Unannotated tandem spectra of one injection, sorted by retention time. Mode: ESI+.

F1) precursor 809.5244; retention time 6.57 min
[809.325 37]
[809.410 30]
[809.525 1000]

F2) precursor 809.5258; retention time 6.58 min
[131.068 28]
[737.502 68]
[738.506 44]
[809.524 1000]

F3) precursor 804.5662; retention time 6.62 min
[131.069 1000]
[189.116 349]
[737.504 408]

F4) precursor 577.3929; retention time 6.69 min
[210.043 28]
[402.008 71]
[577.391 1000]

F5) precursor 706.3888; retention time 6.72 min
[336.181 54]
[354.186 47]
[549.321 85]
[644.008 52]
[706.388 1000]

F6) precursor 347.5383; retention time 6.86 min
[84.980 52]
[89.039 46]
[103.960 45]
[117.036 51]
[130.067 43]
[131.953 99]
[132.045 120]
[158.059 338]
[159.064 82]
[160.039 546]
[161.039 60]
[172.955 354]
[174.953 84]
[176.948 76]
[184.994 59]
[194.956 1000]
[195.958 64]
[196.954 668]
[197.957 63]
[198.952 94]
[220.978 57]
[228.989 134]
[251.049 55]
[307.043 44]
[308.034 42]
[332.046 131]

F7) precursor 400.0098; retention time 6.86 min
[103.053 33]
[130.064 53]
[132.044 192]
[160.038 1000]
[161.040 86]
[283.260 39]
[307.045 26]
[372.014 48]
[374.012 39]
[400.009 457]

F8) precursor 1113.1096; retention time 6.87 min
[400.010 1000]
[401.013 200]
[402.007 586]
[403.010 114]
[404.005 81]
[457.031 98]
[458.034 23]
[459.028 58]
[556.060 88]
[557.064 21]
[558.058 57]

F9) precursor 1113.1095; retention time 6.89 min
[400.009 1000]
[401.012 205]
[402.007 618]
[403.010 107]
[404.005 87]
[457.030 92]
[458.033 20]
[459.027 57]
[556.059 82]
[558.057 47]

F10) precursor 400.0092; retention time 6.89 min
[103.053 29]
[130.063 54]
[132.044 177]
[133.047 20]
[160.038 1000]
[161.042 76]
[283.264 23]
[307.048 20]
[308.044 25]
[369.005 21]
[372.013 51]
[374.010 28]
[400.009 359]

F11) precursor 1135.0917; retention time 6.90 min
[578.041 1000]
[579.044 242]
[580.038 571]
[581.041 150]
[582.034 107]
[583.038 20]
[584.038 45]
[584.540 24]
[585.040 80]
[585.537 48]
[586.036 50]
[586.536 27]

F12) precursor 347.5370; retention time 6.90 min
[74.931 46]
[121.008 42]
[131.953 139]
[132.043 105]
[148.959 53]
[149.962 48]
[150.950 42]
[158.058 547]
[159.061 75]
[160.038 485]
[161.038 67]
[164.973 55]
[172.954 369]
[174.952 241]
[194.956 1000]
[195.960 61]
[196.952 536]
[197.957 60]
[198.950 182]
[228.988 115]
[233.990 52]
[246.998 42]
[254.003 46]
[264.001 47]
[270.012 52]
[305.021 55]
[310.047 42]
[332.051 100]

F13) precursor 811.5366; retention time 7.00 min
[811.402 21]
[811.542 1000]

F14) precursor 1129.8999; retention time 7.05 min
[137.132 21]
[149.133 40]
[163.147 31]
[169.122 45]
[195.138 50]
[209.155 31]
[223.170 33]
[245.227 20]
[249.184 27]
[263.203 36]
[277.216 28]
[323.270 41]
[341.284 146]
[342.290 54]
[359.295 1000]
[360.298 263]
[361.302 25]

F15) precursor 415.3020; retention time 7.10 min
[95.085 53]
[107.085 56]
[119.084 64]
[133.102 100]
[145.101 89]
[159.115 89]
[161.132 152]
[163.150 67]
[399.314 110]
[412.317 64]
[415.304 1000]

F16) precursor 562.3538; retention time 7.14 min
[103.038 280]
[533.364 49]
[562.351 1000]

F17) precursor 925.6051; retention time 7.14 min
[80.949 36]
[922.006 1000]
[923.010 281]
[924.010 97]
[925.607 874]

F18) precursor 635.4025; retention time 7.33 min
[103.036 69]
[147.067 95]
[152.036 52]
[238.075 71]
[635.397 1000]

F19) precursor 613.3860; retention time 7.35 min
[103.039 131]
[147.064 44]
[235.117 31]
[481.364 49]
[482.366 33]
[569.340 52]
[584.385 58]
[584.887 38]
[613.384 1000]

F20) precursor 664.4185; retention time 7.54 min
[103.038 156]
[133.085 48]
[180.083 85]
[210.043 77]
[664.417 1000]

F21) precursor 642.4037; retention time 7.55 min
[103.038 161]
[177.111 42]
[613.401 40]
[642.406 1000]

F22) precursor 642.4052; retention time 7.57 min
[103.038 128]
[613.404 28]
[613.917 23]
[642.405 1000]

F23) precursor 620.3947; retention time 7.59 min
[103.038 42]
[248.981 37]
[269.937 66]
[287.948 40]
[289.942 44]
[290.924 61]
[291.938 58]
[309.950 44]
[331.954 162]
[333.950 62]
[351.958 69]
[352.948 62]
[373.964 37]
[391.980 49]
[393.970 247]
[395.967 39]
[413.977 166]
[415.973 145]
[455.988 221]
[457.985 65]
[475.993 254]
[477.990 413]
[478.989 44]
[540.006 1000]
[541.008 100]
[558.016 330]
[559.019 44]
[620.393 404]

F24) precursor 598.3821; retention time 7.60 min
[87.041 32]
[103.038 196]
[119.069 27]
[164.921 47]
[569.386 69]
[569.884 33]
[598.379 1000]

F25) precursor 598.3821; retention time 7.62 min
[103.039 96]
[569.378 68]
[569.876 43]
[598.380 1000]

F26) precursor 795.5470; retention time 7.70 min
[103.040 45]
[792.981 45]
[795.542 1000]

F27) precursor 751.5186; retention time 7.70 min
[133.086 80]
[173.079 92]
[418.201 57]
[751.521 1000]

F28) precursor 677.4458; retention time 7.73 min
[144.076 33]
[619.449 35]
[677.442 1000]

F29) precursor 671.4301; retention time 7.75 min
[89.062 45]
[103.038 115]
[131.068 38]
[147.064 42]
[643.434 70]
[669.423 62]
[671.426 1000]

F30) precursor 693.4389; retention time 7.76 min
[103.037 48]
[180.090 62]
[693.439 1000]

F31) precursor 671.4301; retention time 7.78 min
[103.038 59]
[115.076 29]
[117.092 32]
[123.079 22]
[133.085 24]
[163.098 26]
[177.114 28]
[178.118 24]
[563.389 26]
[642.424 61]
[671.428 1000]

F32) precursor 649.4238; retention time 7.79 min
[103.040 1000]
[143.071 219]
[147.066 464]
[620.417 446]

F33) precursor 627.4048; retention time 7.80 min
[103.039 127]
[117.090 27]
[595.300 25]
[598.405 34]
[623.022 33]
[624.037 205]
[625.028 41]
[625.392 37]
[627.401 1000]

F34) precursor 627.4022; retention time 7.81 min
[103.038 107]
[147.062 72]
[481.007 24]
[560.016 27]
[598.398 41]
[598.903 34]
[624.034 296]
[625.038 51]
[627.403 1000]

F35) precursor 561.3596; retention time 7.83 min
[80.948 60]
[131.072 59]
[184.889 61]
[525.353 393]
[525.854 286]
[526.358 86]
[561.358 1000]

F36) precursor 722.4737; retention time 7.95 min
[103.038 1000]
[117.096 426]
[195.104 364]

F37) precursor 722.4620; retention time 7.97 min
[103.037 93]
[133.085 38]
[210.044 51]
[693.448 51]
[693.954 67]
[722.461 1000]

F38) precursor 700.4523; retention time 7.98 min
[103.038 46]
[144.077 31]
[158.075 58]
[175.135 37]
[700.449 1000]

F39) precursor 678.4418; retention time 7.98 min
[103.039 129]
[117.090 67]
[147.066 43]
[649.929 55]
[678.433 1000]

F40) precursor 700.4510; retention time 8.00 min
[103.040 80]
[117.091 31]
[133.086 27]
[158.074 40]
[223.098 26]
[373.201 30]
[431.229 29]
[671.447 43]
[671.953 28]
[700.449 1000]

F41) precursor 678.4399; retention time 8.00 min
[103.038 164]
[147.065 53]
[191.091 28]
[353.277 22]
[649.447 25]
[678.435 1000]

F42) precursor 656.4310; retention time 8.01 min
[89.060 358]
[103.039 1000]
[117.090 856]
[205.106 702]
[627.909 405]

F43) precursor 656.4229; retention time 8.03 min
[103.039 85]
[147.065 40]
[209.077 22]
[323.152 19]
[627.417 38]
[627.925 43]
[656.423 1000]

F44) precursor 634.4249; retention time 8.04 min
[103.038 1000]

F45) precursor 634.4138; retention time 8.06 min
[96.921 46]
[103.038 158]
[634.409 1000]

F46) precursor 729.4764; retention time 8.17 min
[103.039 124]
[140.070 51]
[729.476 1000]

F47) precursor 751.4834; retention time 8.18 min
[103.037 55]
[175.135 72]
[722.489 40]
[751.480 1000]

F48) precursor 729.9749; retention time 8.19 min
[103.037 70]
[131.071 44]
[147.062 27]
[158.076 39]
[207.124 56]
[242.849 26]
[729.970 1000]

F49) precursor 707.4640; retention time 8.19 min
[103.039 86]
[175.131 35]
[678.448 28]
[678.956 48]
[707.457 1000]

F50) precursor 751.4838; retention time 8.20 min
[103.039 53]
[475.248 58]
[751.481 1000]

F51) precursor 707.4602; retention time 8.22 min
[103.039 152]
[115.076 26]
[163.098 31]
[165.082 27]
[184.892 24]
[191.094 30]
[508.266 25]
[678.945 29]
[707.459 1000]

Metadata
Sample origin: Acinonyx jubatus
Mass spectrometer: maXis
Treatment: original diet (Special Beef)
Method: C18 positive ESI maXis
Material: feces
Health: unhealthy
Project: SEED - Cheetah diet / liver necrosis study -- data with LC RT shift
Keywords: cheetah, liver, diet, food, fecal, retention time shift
